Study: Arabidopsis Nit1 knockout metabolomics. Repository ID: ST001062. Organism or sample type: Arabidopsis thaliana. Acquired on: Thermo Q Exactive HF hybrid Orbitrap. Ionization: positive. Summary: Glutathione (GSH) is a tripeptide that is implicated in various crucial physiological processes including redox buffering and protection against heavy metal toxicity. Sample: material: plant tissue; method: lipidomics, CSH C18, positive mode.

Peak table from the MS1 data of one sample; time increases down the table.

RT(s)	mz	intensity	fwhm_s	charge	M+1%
348	941.5412	3.3e5	3	1	52
348	993.6503	3.0e6	2	1	51
348	842.5918	1.6e6	4	-	-
348	366.2644	1.4e6	25	1	28
348	868.6077	1.1e6	5	1	55
348	792.5527	9.5e5	3	1	39
348	478.3900	7.8e5	15	-	-
348	769.4875	6.7e5	6	1	44
348	988.6939	5.7e5	4	1	77
348	552.4304	4.9e5	4	1	34
348	560.4724	4.2e5	4	1	44
348	562.5182	3.9e5	2	-	-
348	393.2913	3.4e5	13	-	-
348	980.6271	3.2e5	7	-	-
349	451.3578	1.4e6	4	-	-
350	551.4259	8.0e5	4	-	-
350	452.3633	7.8e5	4	1	29
350	843.5957	5.6e5	6	1	44
350	864.5735	4.7e5	4	1	43
350	629.4552	2.0e6	4	1	53
350	671.4400	5.8e5	5	-	-
350	153.3673	4.5e5	4	-	-
351	678.6039	3.0e5	2	1	48
351	313.2739	1.4e6	4	1	22
351	152.1285	1.0e6	4	-	-
351	573.4885	1.0e6	4	1	42
351	152.1325	6.9e5	4	-	-
351	152.3794	4.1e5	4	-	-
352	784.6615	1.5e6	4	1	67
352	335.2583	1.3e6	5	1	31
352	749.6247	1.2e6	4	-	-
352	217.0889	1.1e6	57	-	-
352	617.5154	9.7e5	3	1	44
352	662.5748	7.5e5	3	-	-
352	337.2743	6.2e5	4	-	-
352	158.6325	3.0e5	3	-	-
352	655.4712	5.5e5	3	-	-
352	599.5043	3.3e5	3	1	57
353	1165.0096	8.9e5	2	1	98
353	209.0812	6.3e5	3	-	-
353	195.1577	3.4e5	9	-	-
353	736.5438	3.0e6	3	1	41
353	165.8606	2.9e6	2	2	10
353	165.8651	2.0e6	2	-	-
353	687.4434	1.8e6	3	-	-
353	731.4927	1.5e6	3	1	39
353	170.1171	1.3e6	3	-	-
353	166.1114	1.3e6	2	-	-
353	722.5326	1.1e6	3	-	-
353	848.5062	1.1e6	3	1	70
353	723.5102	1.1e6	2	1	60
353	170.1217	9.2e5	2	-	-
353	166.1159	8.8e5	2	-	-
353	701.4107	7.7e5	3	1	52
353	607.3913	7.6e5	3	1	62
353	664.3917	7.4e5	2	-	-
353	792.6066	7.1e5	3	1	56
353	170.3679	6.8e5	2	-	-
353	187.6366	6.6e5	3	-	-
353	1126.0453	5.6e5	2	1	64
353	818.5618	5.3e5	2	-	-
353	1192.0272	5.1e5	2	-	-
353	753.4239	4.9e5	3	-	-
353	722.4996	4.6e5	2	-	-
353	170.3724	4.6e5	3	-	-
353	748.5948	4.5e5	2	-	-
353	187.6416	4.2e5	2	-	-
353	858.6153	3.7e5	2	-	-
353	642.5069	3.7e5	4	-	-
353	583.4154	3.4e5	6	-	-
353	661.5406	3.4e5	2	-	-
353	706.4963	3.2e5	2	-	-
353	187.8875	3.1e5	4	-	-
354	212.0746	4.1e5	34	-	-
355	800.6174	5.0e5	6	-	-
355	694.4965	4.2e5	3	-	-
355	192.1386	3.7e5	11	-	-
355	963.5891	4.2e5	3	1	66
355	214.1090	3.9e5	17	-	-
356	888.5706	3.8e5	6	-	-
357	132.1385	3.5e5	32	-	-
358	339.2899	3.7e6	3	1	20
358	577.5199	3.3e6	3	1	38
358	802.6423	1.2e6	3	1	48
358	795.5392	1.1e6	4	1	55
358	837.5241	5.1e5	5	1	52
358	191.0706	4.9e5	5	-	-
358	847.5522	4.5e5	3	1	54
358	193.6492	3.7e5	3	-	-
358	146.0636	3.4e5	27	-	-
358	770.5712	2.6e6	3	1	47
358	595.5304	1.3e6	3	1	53
358	300.1450	1.2e6	60	-	-
358	903.5651	9.5e5	3	1	56
358	187.0578	6.6e5	32	-	-
358	209.0812	6.2e5	6	1	13
358	194.8879	4.7e5	4	-	-
358	792.5548	4.7e5	4	1	62
358	865.5276	3.2e6	3	1	61
358	909.5387	2.9e6	4	1	85
